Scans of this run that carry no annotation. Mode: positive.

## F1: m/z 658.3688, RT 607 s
main peaks (above 15% of base peak) | 256.1376 246.1473 292.1554 487.2810 486.2807 556.3188 539.3844 426.2671 288.9496 493.1211 599.1567 456.8327 598.4049 628.4283 151.1116 218.1628 538.3853 145.0653 163.0708 600.4167 438.8825 230.1233 424.2903 135.0490 272.0810 265.1467 306.1966 253.8806 485.1161 546.3145 583.8784 627.2267 397.1655 526.3303 655.3789 159.0782

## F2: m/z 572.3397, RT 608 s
main peaks (above 15% of base peak) | 202.1217 400.2437 248.1310 401.2446 235.1287 226.9569 512.3688 288.1263 270.1019 220.1330 569.4248 440.3006 289.1236 174.0595 348.1340 507.1443 541.3360 460.2688 195.8568 368.2127 221.1150 513.3782 349.1341 384.2176 570.3323 158.9615 517.3342 214.1550 550.7098 327.2142 345.8181 461.2970 561.2291 173.1503 364.8944 531.3314

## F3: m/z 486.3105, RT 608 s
main peaks (above 15% of base peak) | 443.2869 483.8061 116.9739 373.8201 333.1912 262.9164 464.8211 419.1778 321.8729 432.2789 483.3991 226.9465 276.9305 452.2937 484.3752 483.2647 484.5282

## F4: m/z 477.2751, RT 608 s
main peaks (above 15% of base peak) | 475.3283 454.9085 171.0679 242.2878 474.8188 474.4070 270.9791 268.2899 195.0779 252.8858 216.0842 332.2584 200.0901 474.2943 222.1133 299.2031 435.2794 444.2972 445.2708 365.1927 439.1573 446.2875 475.4660 474.3549

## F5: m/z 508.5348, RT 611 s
main peaks (above 15% of base peak) | 439.1553 371.1562 226.9498 270.3072 499.3665 500.3542 240.2850 307.2105 352.8024 286.3137 472.2598 174.0391 442.8766 285.2642 492.5497 294.9435 352.8660 296.2230 301.1891 307.9120 433.3802 442.9813 454.8408 505.8261 107.9131 200.9496 313.8025 322.1551 427.9212 452.7891 483.3123 506.5605 306.8922 382.8344 459.2310 460.1738

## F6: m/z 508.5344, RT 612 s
main peaks (above 15% of base peak) | 226.9531 506.5733 440.1524 336.8115 380.0633 256.2594 165.0869 137.0659 369.1642 502.3770 158.9629 172.0518 221.1446 257.2684 371.8108 443.8863 480.0847 373.2126 371.1658 420.8091 306.8936 347.1738 456.8333 506.5173 506.0096 306.1129 414.7733 506.8201 413.2635 415.1462 147.8394 216.9274 309.3732 363.9373 505.4636 320.8599

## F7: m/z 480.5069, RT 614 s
main peaks (above 15% of base peak) | 478.2328 477.3253 228.2706 414.2692 254.2803 343.1333 362.2918 125.1304 242.2849 265.8512 467.3991 138.0673 166.1237 324.8000 377.8323 351.1823 169.1928 218.0985 135.0536 338.0362 476.0080 478.3174 423.4709 478.5267 413.2675

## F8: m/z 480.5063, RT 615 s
main peaks (above 15% of base peak) | 413.2602 348.1760 257.3143 243.9450 285.0763 414.2661 343.2257 228.2708 378.7382 228.2347 319.7100 411.1143 477.7638 204.1528 361.0016 433.2399 208.8796 242.2882 265.7021 329.1107 476.4642 283.0640 478.2374 167.1002 239.2315 278.9777 438.4951 200.1101 316.7566 256.3025 477.3062 478.5098

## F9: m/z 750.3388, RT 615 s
main peaks (above 15% of base peak) | 709.3794 711.3784 710.3813 712.3831
other peaks (below 15%) | 413.2603 226.9534 713.3951 387.2039 693.3469 278.9312 512.8413 709.2484 302.1468 494.5844 747.4772 333.0682 356.8923 466.5179 244.1004 680.3137 711.4626 301.2170 446.9189 321.8662 391.2830 458.2554 695.3543 696.8450 464.9118 636.7166 712.4703 414.2917 495.5672 632.4457 731.6489 243.9419

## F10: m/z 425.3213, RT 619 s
main peaks (above 15% of base peak) | 226.9480 385.1763 381.3256 422.0923 382.8426 386.8359 294.9336 386.1748 328.1981 423.1805 218.9134 356.3024 357.1400

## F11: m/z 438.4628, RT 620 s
main peaks (above 15% of base peak) | 240.2760 186.2152 372.1720 277.2256 322.8630 171.0043 397.2848 360.3296 371.1604

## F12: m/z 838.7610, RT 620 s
main peaks (above 15% of base peak) | 226.9516 158.9646 430.9155 702.8652 566.8829
other peaks (below 15%) | 362.9294 498.9034 495.5720 704.8734 533.3798 657.5359 388.8894 368.9085 113.0011 362.8566 494.5706 747.7711 291.1967 523.5996 431.9155 555.1042 770.8412 437.8037 454.7946 663.1197 550.5986 613.3311 227.9522 282.8599 363.9643 426.9055 617.3080 425.0861 480.9049 703.8686 159.9730

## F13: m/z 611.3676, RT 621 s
main peaks (above 15% of base peak) | 576.3752 226.9539 609.0956 404.8845 577.3820 505.2989 445.3304 473.9095 308.2896 214.1580 272.1962 122.0908 305.1775 282.3140 133.9829 397.3206 358.7670 608.8795 115.0751 388.8542 608.6831 270.9828 494.3236 327.1829 442.1279 472.9007 526.8331 608.9387 200.9530 609.4467 607.4333 609.3643

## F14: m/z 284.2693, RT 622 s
main peaks (above 15% of base peak) | 265.9781 235.8795 282.0608 210.2250 229.7827 97.1061 192.8723 143.9198 223.2035 173.0873 241.0726 98.0930 241.1932 250.8117 253.1618 200.2060 282.0976 282.2680 266.2829

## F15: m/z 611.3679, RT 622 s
main peaks (above 15% of base peak) | 226.9523 608.4403 608.9388 577.3488 78.0821 405.8462 608.6589 288.9365 474.9456 475.3403 430.9322 301.2173 583.8648 594.6315 233.1522 282.3115 308.8840 356.0286 608.7522 276.1667 337.9453 240.9056 272.1897 598.6025 369.2682 362.9479 498.9230 604.1361 526.4726 581.8423 600.9661 564.9843 600.9270 283.2685 294.9305

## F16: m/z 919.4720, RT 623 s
main peaks (above 15% of base peak) | 226.9530 789.9912 563.2788 494.5541 158.9664 362.9302 433.9322 680.8698 605.2698 678.0170 308.8875 537.9258 714.8276 329.1868 609.2580 717.7115 452.2270 477.2250 321.9272 737.0042 841.9410 430.9200 479.2485 531.2357 556.8782 244.9345 294.9407 508.5967 508.7942 604.2540 653.0742 452.0578 498.9185 536.2276 591.2494 622.2640

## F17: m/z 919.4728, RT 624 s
main peaks (above 15% of base peak) | 789.9924 226.9535 158.9649 564.2728 578.2735 362.9291 503.2391 259.1202 438.5107 205.0438 565.9352 731.2404 786.8209 288.9186 615.0822 634.8605 719.3382 320.8534 333.1374 493.2366 562.2725 607.2451 306.9007 471.9623 633.2847 370.9716 433.9529 437.1505 650.8740 657.9701 701.3386 753.5287 783.0132 487.2490 498.8917 520.2676

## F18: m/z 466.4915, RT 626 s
main peaks (above 15% of base peak) | 226.9540 380.7193 436.7339 451.1097 351.1860 464.5073 398.9996 437.1790 247.0219 256.2609 464.4224 271.3134 158.9677 322.0480 463.9722 466.4847 288.9190 399.1929 464.2797 463.3011

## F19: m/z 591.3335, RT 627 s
main peaks (above 15% of base peak) | 589.4436 456.8399 589.3916 369.1490 479.2505 494.5659 211.0601 589.7590 524.8331 112.0364 386.8615 589.5529 312.2430 158.9627 419.2433 457.8334 154.8030 213.0674 269.1349 588.5468 187.0305 252.8774 283.2714 453.8823 562.4368 167.0667 314.8398 237.1491 263.1360 358.1525 424.9011 284.9081 153.0600 184.8929 306.1721 310.3085

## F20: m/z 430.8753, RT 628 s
main peaks (above 15% of base peak) | 226.9512 227.9541 158.9639
other peaks (below 15%) | 93.0740 294.9365 312.2852 135.0484 405.2886 64.9932 159.1183 184.8953 296.8571 428.4031 429.2149 428.2508 346.9738 226.9138 320.8637 429.3267 362.9266

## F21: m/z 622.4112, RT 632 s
main peaks (above 15% of base peak) | 340.3552 311.2957 620.4130 441.2994 312.3036 200.9722 294.9402 538.7283 284.7671 354.3458 169.0427 619.4040 420.8786 226.9477 494.5715 620.3593 158.9702 386.0533 415.1586 351.9360 495.8335 210.1093 265.1217 339.1603 339.2519 415.7061 523.5945 620.6667

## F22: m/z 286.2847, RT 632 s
main peaks (above 15% of base peak) | 284.2945
other peaks (below 15%) | 263.8952 184.9167 177.0943 125.1482 227.1237 153.0675 216.9071 252.2600 279.9124 176.9728 212.2376 168.1746 184.8897 268.2713 215.8300 271.2021 90.0051 147.1942 210.8831 243.1375 220.9318 236.7664 267.0434

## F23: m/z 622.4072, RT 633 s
main peaks (above 15% of base peak) | 620.4455 340.3599 341.3665 522.5982 226.9535 311.2920 273.1357 227.9672 156.0733 175.9471 399.2623 262.8977 579.8898 620.5435 351.2496 354.3406 490.8570 619.9023 158.9653 488.7784 242.9235 118.1261 263.1200 313.2953 362.9513 312.3099 619.4617 420.7870

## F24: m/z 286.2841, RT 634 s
main peaks (above 15% of base peak) | 284.2962
other peaks (below 15%) | 271.2144 241.1374 268.2977 112.9630 261.9151 202.8640 51.9361 243.8767 202.9774 192.8694 225.1011 240.8779 262.9007 218.1222

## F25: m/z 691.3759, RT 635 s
main peaks (above 15% of base peak) | 251.0913 205.0883 631.4143 632.4179 688.4731 362.9144 269.1056 519.2889 430.9121 688.6252 634.4437 556.7507 228.9476 320.8637 407.1645 485.3046 488.8794 177.0906 621.0029 346.7885 688.7682 226.9566 460.2766 307.1541 578.9843 326.1571 494.2574 252.0893 400.9020 403.2002 536.8733 431.2787 439.5080 523.6130 574.4017 608.9036

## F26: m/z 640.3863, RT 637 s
main peaks (above 15% of base peak) | 371.1589 430.9131 226.9478 472.9131 569.3194 638.4704 231.2022 317.0893 412.8345 216.9246 371.8224 431.9151 482.5292 610.2396 219.1665 228.9686 488.9804 560.8712 184.8869 401.2286 440.1255 624.5085 434.9476 485.3482 206.1277 227.9550 506.3410 637.6403 294.1752 294.9402 344.0000 432.8995 545.5343 636.6758 507.1362 637.4176

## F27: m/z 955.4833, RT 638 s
main peaks (above 15% of base peak) | 226.9487 321.8836 362.9205 247.2064 903.5427 576.9985 140.1465 352.8883 481.1312 719.7638 890.7581 685.7890 787.8355 244.0162 592.8362 953.6689 439.5163 447.2002 885.7054 951.5361 653.9986 522.5870 947.2749 566.8964 677.4042 430.9124 952.9557 942.6049
other peaks (below 15%) | 494.5571

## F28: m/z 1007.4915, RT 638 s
main peaks (above 15% of base peak) | 939.5955 940.5947
other peaks (below 15%) | 941.6096 226.9538 430.9173 940.8045 942.5920 362.9214 494.5775 570.8870 438.5070 323.1523 626.2449 694.8232 943.5934 455.3076 830.8075 943.9951 294.9359 916.4544 515.7061 909.9601 502.9346 634.8893 200.9552 227.9501 650.1165 890.7285 442.8262 468.7893 770.6881 878.7547 1005.5930 297.9894 363.9182 522.6068

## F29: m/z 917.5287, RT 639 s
main peaks (above 15% of base peak) | 415.1704 226.9527 749.4306 494.5655 495.5688 563.2636 471.2405 731.4028 750.4156 416.1807 528.2934 693.3562 527.2993 640.4454 591.2707 430.9192 675.3438 732.4166 472.2354 362.9395 417.1743 372.8628 494.7570 549.2912 519.2822 163.1137 564.2347 338.3214 903.5307 511.7957 686.8003 787.4836 187.9869 244.9184 584.3829 739.4571

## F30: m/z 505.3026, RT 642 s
main peaks (above 15% of base peak) | 439.1539 371.1585 184.8859 320.8629 326.0453 415.1906 441.3081 502.5059 457.7606 228.2343 335.0752 502.8763 388.8596 437.2493 226.9560 268.3061 365.1528 441.5205 226.0869 270.3139 280.0584 417.7814 457.8567 352.6901 463.1235 503.4810 268.0975 480.2192 252.8831

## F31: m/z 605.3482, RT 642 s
main peaks (above 15% of base peak) | 493.2762 197.0776 603.4030 225.0758 433.2537 237.1092 179.0689 233.0818 284.2971 336.9280 578.8499 603.4713 226.0748 252.1081 178.0968 239.2804 323.2346 377.2019 469.9361 376.8040 558.8652 423.0695 340.3485 485.2297 555.1551 90.9742 570.3452 602.6880 402.7885 453.2931 566.9904 603.3561 401.9503 495.1467 226.9496 237.0540

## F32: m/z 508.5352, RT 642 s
main peaks (above 15% of base peak) | 226.9526 506.5648 123.1151 475.4868 254.2833 256.3004 505.3473 352.8024 442.8723 374.1319 135.0004 365.3546 437.2371 256.2723 308.9079 189.0169 488.2721 179.0833 441.2909 442.2988 450.5266 276.0504 288.9257 374.8867 222.2379 282.3281 442.2110 465.7956 506.3218 443.3163 499.3487

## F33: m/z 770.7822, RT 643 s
main peaks (above 15% of base peak) | 226.9530 498.9059 430.9147 566.8871 362.9243 158.9622 702.8754
other peaks (below 15%) | 634.8689 139.9158 362.8751 227.9610 259.2286 334.1640 636.9920 500.9297 274.1757 455.3247 216.9187 657.4177 153.0132 163.8340 219.1223 298.9898 389.8470 417.2897 421.2624 434.8453 228.9565 288.1618 305.1701 714.5257 398.3122 767.4986 242.1512 320.8670 335.1592

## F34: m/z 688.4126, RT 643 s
main peaks (above 15% of base peak) | 251.0869 187.0768 269.1000 233.0776 226.9485 686.4489 631.4189 223.0945 205.0842 232.1926 519.2896 685.4100 407.1682 262.1470 628.4605 556.7644 430.9365 520.2837 251.0476 395.2641 200.9534 311.1187 624.7520 85.9034 405.2003 671.5079 215.0733 280.1652 382.3322 487.3975 524.7698 346.2031 158.9593 162.0863 171.0848 686.9047

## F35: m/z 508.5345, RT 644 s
main peaks (above 15% of base peak) | 506.5658 439.1425 371.1634 384.8655 442.8724 376.9469 479.7574 505.8261 226.9533 306.8934 205.1574 304.8990 137.0543 188.1097 277.1723 338.0726 505.2892 173.0320 329.2404 372.1650 506.3362 375.3492 492.5745 381.2980 419.9850 441.2957 471.7834 286.3171 320.8671 439.4327 475.3177 301.2133 360.8311 375.8042 440.1526 469.3195

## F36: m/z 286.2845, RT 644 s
main peaks (above 15% of base peak) | 284.3003 157.9682 250.9656 268.2932 216.9216 238.1767 284.2266 217.8839

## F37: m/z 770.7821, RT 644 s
main peaks (above 15% of base peak) | 226.9527 498.8990 430.9137 566.8852 362.9280 158.9623
other peaks (below 15%) | 288.1618 499.9207 252.8954 85.0534 244.1685 661.3881 714.5895 702.8584 235.1290 387.2231 329.2404 439.1354 602.3559 712.4666 301.2237 317.2239 467.1924 531.1802 570.8431 682.7233 176.1080 472.4457 334.1728 416.8752 541.6834 508.1380 605.3899 601.8383 635.8776 246.7218

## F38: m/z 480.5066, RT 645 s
main peaks (above 15% of base peak) | 478.2337 441.2936 209.0403 470.4838 240.9082 256.2687 323.6960 385.2361 450.3193 477.8064 226.9478 477.5020 478.3415 244.9152 175.9574 369.1945 376.1820 412.1228 206.8709 464.4948 477.1541 442.3403 239.2526 477.1846 414.9923 242.2753 270.3143 297.7488 303.0011 414.2666 478.5374 478.5766 172.2057 180.1767 414.1046 427.0856

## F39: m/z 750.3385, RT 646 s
main peaks (above 15% of base peak) | 709.3820 711.3777 710.3773 712.3808 746.8469
other peaks (below 15%) | 321.8620 748.4595 492.9746 556.3228 747.8458 725.0529 226.9523 715.9247 447.9114 611.8130 343.1338 398.2960 610.9520 694.3560 430.9058 542.7997 303.1709 320.8632 573.9002 575.4075 366.2791 434.8725 687.9528 700.9468 748.6351 357.1360 522.6110 158.9646 433.2515 714.3975 748.8242

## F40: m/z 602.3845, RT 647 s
main peaks (above 15% of base peak) | 225.0748 433.2528 207.0650 545.3818 179.0689 321.1302 493.2755 161.0590 600.4236 411.2731 546.3939 226.9527 276.1427 163.0772 133.0656 189.0525
other peaks (below 15%) | 489.3157 226.0779 362.9255 546.3333 434.2676 599.8574 208.0724 151.0711 490.3141 149.0199 434.3289 221.1385 294.9428 382.1579 162.0596 352.7909 249.1372 463.8774 520.1028 135.0442

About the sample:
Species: Cyanobacteria
Mass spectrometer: maXis
Preparation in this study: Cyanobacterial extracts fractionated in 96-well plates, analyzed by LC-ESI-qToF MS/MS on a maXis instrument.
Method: LC-ESI-qToF MS/MS, maXis
Study: Cyanobacteria
